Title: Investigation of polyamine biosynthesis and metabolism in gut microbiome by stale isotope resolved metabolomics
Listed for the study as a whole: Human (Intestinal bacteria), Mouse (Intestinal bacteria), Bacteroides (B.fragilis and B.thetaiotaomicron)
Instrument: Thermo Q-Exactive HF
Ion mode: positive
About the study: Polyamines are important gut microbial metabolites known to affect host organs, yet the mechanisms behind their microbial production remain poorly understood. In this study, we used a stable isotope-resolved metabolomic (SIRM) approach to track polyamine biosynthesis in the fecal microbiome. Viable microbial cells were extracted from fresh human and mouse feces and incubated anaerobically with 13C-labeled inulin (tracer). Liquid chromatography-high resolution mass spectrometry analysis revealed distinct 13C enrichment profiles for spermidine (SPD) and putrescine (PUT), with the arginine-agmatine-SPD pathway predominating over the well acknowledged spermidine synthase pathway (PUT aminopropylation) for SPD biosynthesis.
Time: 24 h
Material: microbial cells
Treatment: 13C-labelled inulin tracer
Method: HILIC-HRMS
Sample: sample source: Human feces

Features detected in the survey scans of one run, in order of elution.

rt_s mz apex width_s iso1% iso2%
353 123.055 1.6e5 2 - -
353 333.299 1.5e5 3 - -
353 228.232 1.5e5 2 - -
353 158.060 1.5e5 2 - -
353 164.092 1.5e5 4 - -
353 388.127 1.5e5 6 - -
353 192.024 1.5e5 7 - -
353 416.184 1.4e5 4 - -
353 305.268 1.4e5 3 - -
353 391.233 1.4e5 13 - -
353 341.218 1.4e5 4 - -
353 179.128 1.3e5 4 - -
353 176.055 1.3e5 3 - -
353 309.282 1.3e5 3 - -
353 125.096 1.3e5 4 - -
353 155.106 1.3e5 4 - -
353 292.284 7.3e5 4 - -
353 227.079 5.1e5 10 10 -
353 154.072 4.0e5 3 - -
353 234.077 3.9e5 42 - -
353 409.187 3.6e5 6 25 -
353 191.081 2.8e5 4 - -
353 132.056 2.7e5 3 - -
353 160.076 1.9e5 6 - -
353 118.065 1.8e5 3 - -
353 393.224 1.6e5 6 - -
353 192.077 1.4e5 4 - -
353 103.076 1.4e5 3 - -
353 525.339 9.3e5 15 29 -
354 103.131 9.8e5 7 - -
356 133.086 8.0e5 3 - -
356 112.051 6.4e5 4 - -
358 72.081 1.4e6 8 - -
360 252.109 6.3e5 25 - -
360 447.246 1.6e5 15 - -
362 144.138 4.5e5 12 - -
362 72.081 2.1e6 2 - -
362 152.074 1.1e6 7 - -
363 136.021 1.4e6 3 - -
363 132.056 2.0e5 10 - -
366 132.102 1.4e6 1 - -
366 132.056 1.9e5 1 - -
366 152.074 1.6e6 9 - -
366 171.113 1.6e6 53 8 3
366 446.243 7.2e5 17 - -
366 88.076 7.2e5 11 - -
366 138.055 6.7e5 4 - -
366 153.077 6.3e5 24 - -
366 223.625 5.1e5 13 - -
366 84.045 5.0e5 24 - -
366 243.108 4.1e5 27 9 -
366 151.070 4.0e5 18 - -
366 178.062 2.1e5 28 - -
366 178.035 1.6e5 8 21 -
366 202.085 1.4e5 9 - -
366 280.263 1.3e5 31 - -
367 103.131 7.9e5 2 - -
367 72.081 2.0e6 2 - -
368 628.312 2.7e5 14 - -
369 150.067 2.0e6 17 - -
369 132.102 1.4e6 6 - -
369 138.055 9.5e5 7 10 -
369 157.097 8.3e5 7 10 -
369 192.032 5.6e5 51 - -
369 153.127 5.3e5 30 - -
369 268.104 4.6e5 14 19 8
369 186.185 4.2e5 15 16 -
369 230.113 4.0e5 18 - -
369 145.078 3.4e5 4 - -
369 134.063 2.8e5 13 - -
369 187.126 1.8e5 3 - -
369 148.054 1.7e5 7 - -
369 148.067 1.6e5 6 - -
369 294.181 1.5e5 6 - -
371 103.131 6.8e5 2 - -
372 145.078 1.8e5 1 - -
372 104.071 1.5e6 4 - -
372 101.060 7.7e5 2 - -
372 73.085 2.7e5 3 - -
372 118.082 1.7e5 7 - -
373 73.065 2.1e6 3 4 -
373 136.021 1.9e6 12 - -
373 150.067 1.5e6 36 - -
373 133.086 1.4e6 2 - -
373 148.043 1.3e6 10 - -
373 216.098 8.3e5 11 - -
373 88.076 6.7e5 11 - -
373 371.101 5.5e5 14 - -
373 236.149 3.3e5 15 - -
373 130.159 3.3e5 12 - -
373 182.081 2.3e5 12 - -
373 87.045 2.3e5 6 - -
373 132.056 2.3e5 3 - -
373 99.081 2.3e5 3 - -
373 145.078 1.8e5 5 - -
373 120.066 1.5e5 6 - -
374 133.086 7.7e5 2 - -
375 238.080 1.9e5 11 - -
375 118.082 1.3e5 4 - -
376 104.071 1.7e6 3 - -
